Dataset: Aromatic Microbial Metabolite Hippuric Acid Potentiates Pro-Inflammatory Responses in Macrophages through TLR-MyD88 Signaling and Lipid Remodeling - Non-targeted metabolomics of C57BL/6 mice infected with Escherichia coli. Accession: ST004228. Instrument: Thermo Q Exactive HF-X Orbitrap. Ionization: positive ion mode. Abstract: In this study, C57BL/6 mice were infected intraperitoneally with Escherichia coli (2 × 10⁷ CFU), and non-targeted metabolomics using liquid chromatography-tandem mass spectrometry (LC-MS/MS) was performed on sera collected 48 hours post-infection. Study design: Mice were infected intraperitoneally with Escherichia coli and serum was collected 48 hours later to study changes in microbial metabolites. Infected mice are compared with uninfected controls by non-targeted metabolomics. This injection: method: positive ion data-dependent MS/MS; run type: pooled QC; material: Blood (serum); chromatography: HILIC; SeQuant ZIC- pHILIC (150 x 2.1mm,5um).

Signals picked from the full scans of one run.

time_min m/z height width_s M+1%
14.06 122.0815 4.3e6 5 -
14.06 127.0982 4.2e6 9 5
14.06 112.0872 7.8e5 17 -
14.06 175.7953 3.3e5 3 -
14.06 174.4478 3.0e5 4 -
14.08 130.0979 5.0e6 15 -
14.08 116.0709 1.7e6 16 -
14.08 386.2074 5.4e5 12 -
14.08 173.1039 4.9e5 16 -
14.09 176.1166 2.2e6 10 8
14.09 158.0929 1.3e6 13 -
14.09 136.1032 3.7e5 14 -
14.11 175.1239 1.1e6 14 -
14.11 114.0553 1.0e6 15 -
14.11 129.1138 5.2e5 13 -
14.11 175.1252 4.8e5 13 -
14.11 175.1381 4.4e5 12 -
14.12 184.1244 7.4e5 14 -
14.12 138.1058 4.5e5 14 -
14.14 59.0607 4.3e6 3 -
14.14 175.1159 8.6e5 7 -
14.14 175.1139 4.2e5 19 -
14.15 177.1026 3.9e6 21 10
14.18 194.0851 5.9e6 8 -
14.18 118.0866 5.3e6 10 -
14.18 176.0711 1.4e6 33 -
14.19 190.0980 2.5e6 32 11
14.19 193.0977 1.9e6 31 11
14.19 192.1136 6.7e5 32 -
14.19 192.0898 5.5e5 34 -
14.19 189.1351 5.2e5 14 -
14.21 59.0607 4.7e6 8 -
14.22 122.0815 4.3e6 6 -
14.22 161.0794 1.1e6 31 -
14.22 175.0873 3.4e5 31 -
14.25 173.0715 7.4e5 32 -
14.27 149.0238 5.0e6 8 -
14.28 176.9673 3.7e5 25 -
14.30 191.0820 4.4e5 36 -
14.33 528.9004 1.6e6 130 -
14.34 704.8646 3.7e5 106 -
14.36 118.0866 5.5e6 19 -
14.36 212.1025 4.0e5 4 -
14.37 152.1286 1.5e6 29 -
14.40 88.0760 5.6e6 5 -
14.40 198.9537 3.5e6 40 -
14.41 149.0238 5.3e6 16 -
14.41 135.1020 4.5e6 59 -
14.41 91.0545 1.3e6 30 -
14.43 212.0906 5.2e5 9 -
14.44 61.0400 1.4e6 15 -
14.46 156.0772 4.3e6 12 -
14.47 59.0607 5.4e6 9 -
14.47 114.0917 3.4e6 35 -
14.53 88.0760 5.4e6 5 -
14.53 176.9675 4.4e5 39 -
14.55 61.0400 1.2e6 4 -
14.56 118.0866 5.7e6 15 -
14.56 111.0920 1.1e6 124 -
14.58 194.0851 5.8e6 6 -
14.58 113.1077 1.4e6 21 -
14.59 59.0607 5.2e6 7 -
14.62 74.0966 9.5e5 5 -
14.64 394.8922 5.0e5 130 -
14.65 61.0400 1.3e6 11 -
14.68 104.0709 6.3e6 8 -
14.68 194.0851 5.6e6 9 -
14.68 176.9682 3.3e5 7 -
14.73 149.0238 5.1e6 14 -
14.74 158.9611 9.1e5 93 -
14.74 354.9401 3.0e5 129 -
14.79 194.0851 5.8e6 8 -
14.79 151.0970 9.1e5 74 -
14.80 114.0917 3.8e6 34 -
14.82 212.0901 3.8e5 21 -
14.83 59.0607 5.9e6 15 -
14.83 88.0760 5.9e6 30 -
14.83 113.1077 1.5e6 7 -
14.83 176.9763 3.4e5 85 -
14.86 61.0400 1.3e6 5 -
14.89 122.0816 4.6e6 47 -
14.89 171.1133 3.6e6 29 -
14.89 195.1233 7.2e5 83 -
14.91 172.1337 2.0e6 55 -
14.92 176.9669 3.1e5 13 -
14.95 104.0709 6.2e6 8 -
14.95 59.0608 5.0e6 4 -
15.02 74.0967 1.0e6 30 -
15.05 104.0710 5.8e6 8 -
15.05 152.1286 1.4e6 8 -
15.07 194.0851 5.8e6 9 -
15.10 118.0866 5.5e6 24 -
15.10 61.0400 1.3e6 25 -
15.10 158.9611 7.4e5 9 -
15.10 212.0902 4.8e5 12 -
15.10 176.9676 3.7e5 25 -
15.11 104.0709 6.5e6 6 -
15.13 212.0899 4.0e5 15 -
15.14 59.0608 5.1e6 5 -
15.16 176.9675 3.7e5 23 -
15.17 552.8460 6.4e5 129 -
15.19 118.0867 4.9e6 9 -
15.20 198.9538 3.4e6 23 -
15.20 254.9491 3.7e5 131 -
15.22 88.0760 5.2e6 6 -
15.22 149.0238 4.8e6 9 -
15.22 74.0967 9.1e5 6 -
15.28 152.1286 1.4e6 13 -
15.29 135.1020 3.9e6 22 -
15.29 217.1076 1.8e6 224 -
15.31 104.0709 6.3e6 4 -
15.31 156.0773 1.3e6 22 -
15.32 88.0760 5.8e6 18 -
15.32 59.0608 4.2e6 12 -
15.32 113.1077 1.9e6 14 -
15.32 74.0967 1.0e6 10 -
15.32 212.0910 6.9e5 7 -
15.32 176.9682 5.4e5 5 -
15.34 171.1133 3.6e6 7 -
15.34 550.8697 5.2e5 130 -
15.35 284.1974 6.4e5 137 -
15.37 114.0917 3.5e6 23 -
15.38 111.0921 1.4e6 60 -
15.40 149.0238 5.3e6 13 -
15.41 194.0851 6.1e6 22 -
15.46 198.9538 3.6e6 15 -
15.47 158.9612 8.5e5 46 -
15.49 171.1133 3.6e6 16 -
15.49 113.1077 1.8e6 13 -
15.50 59.0608 3.2e6 7 -
15.50 74.0967 1.0e6 17 -
15.58 176.9673 3.2e5 18 -
15.59 149.0238 4.7e6 4 -
15.59 113.1077 2.0e6 6 -
15.59 172.1337 1.7e6 4 -
15.62 59.0607 2.6e6 4 -
15.64 91.0545 1.2e6 155 -
15.65 61.0400 1.2e6 4 -
15.65 212.0900 5.2e5 16 -
15.67 88.0760 5.9e6 8 -
15.68 214.0914 2.5e6 16 -
15.70 194.0851 5.9e6 6 -
15.70 111.0920 1.4e6 8 -
15.71 88.0760 5.6e6 5 -
15.71 113.1077 2.0e6 10 -
15.74 114.0917 3.8e6 28 -
15.74 259.9670 4.3e5 240 -
15.76 104.0709 5.9e6 7 -
15.76 149.0238 5.2e6 13 -
15.76 152.1286 1.4e6 16 -
15.77 74.0966 1.1e6 47 -
15.77 176.9677 3.7e5 22 -
15.82 88.0760 5.1e6 5 -
15.82 135.1020 3.8e6 13 -
15.82 550.8823 7.4e5 127 -
15.83 122.0815 4.3e6 13 -
15.83 374.9178 2.4e6 17 -
15.83 111.0920 1.4e6 8 -
15.83 235.9670 6.4e5 131 -
15.84 104.0709 5.6e6 4 -
15.84 172.1337 1.8e6 19 -
15.84 61.0400 1.2e6 15 -
15.86 171.1133 3.6e6 23 -
15.86 572.8641 7.0e5 7 -
15.87 149.0238 5.0e6 12 -
15.87 242.9176 2.4e6 4 -
15.87 396.8998 2.0e6 7 3
15.87 594.8461 5.0e5 6 -
15.87 212.0906 4.6e5 30 -
15.89 88.0760 5.8e6 54 -
15.89 135.1019 3.7e6 12 -
15.89 64.0161 1.7e6 4 -
15.89 418.8817 1.4e6 6 -
15.89 156.0772 1.3e6 22 -
15.90 128.9538 5.4e6 4 -
15.90 616.8281 3.9e5 6 -
15.90 638.8104 3.5e5 5 -
15.92 62.9820 1.3e6 4 -
15.92 440.8638 1.2e6 6 -
15.92 462.8457 9.9e5 5 -
15.92 484.8277 4.2e5 5 -
15.93 64.0161 5.0e6 4 -
15.95 113.1076 2.0e6 9 -
15.95 72.0810 8.8e5 145 -
15.98 111.0920 1.4e6 6 -
15.98 175.1194 4.4e5 15 -
16.04 105.0427 3.0e6 5 -
16.05 261.9623 4.6e5 33 -
16.05 64.0153 4.6e5 8 -
16.07 135.1019 3.3e6 22 -
16.07 59.0607 1.8e6 28 -
16.08 242.9177 6.3e6 29 -
16.08 168.9491 6.8e5 4 -
16.09 168.9419 4.0e5 7 -
16.11 128.9415 9.9e5 8 -
16.11 128.9648 7.4e5 8 -
16.12 212.9363 6.2e6 5 -
16.14 326.9000 4.0e5 16 -
16.14 216.0671 3.3e5 13 -
16.15 128.9482 7.3e5 7 -
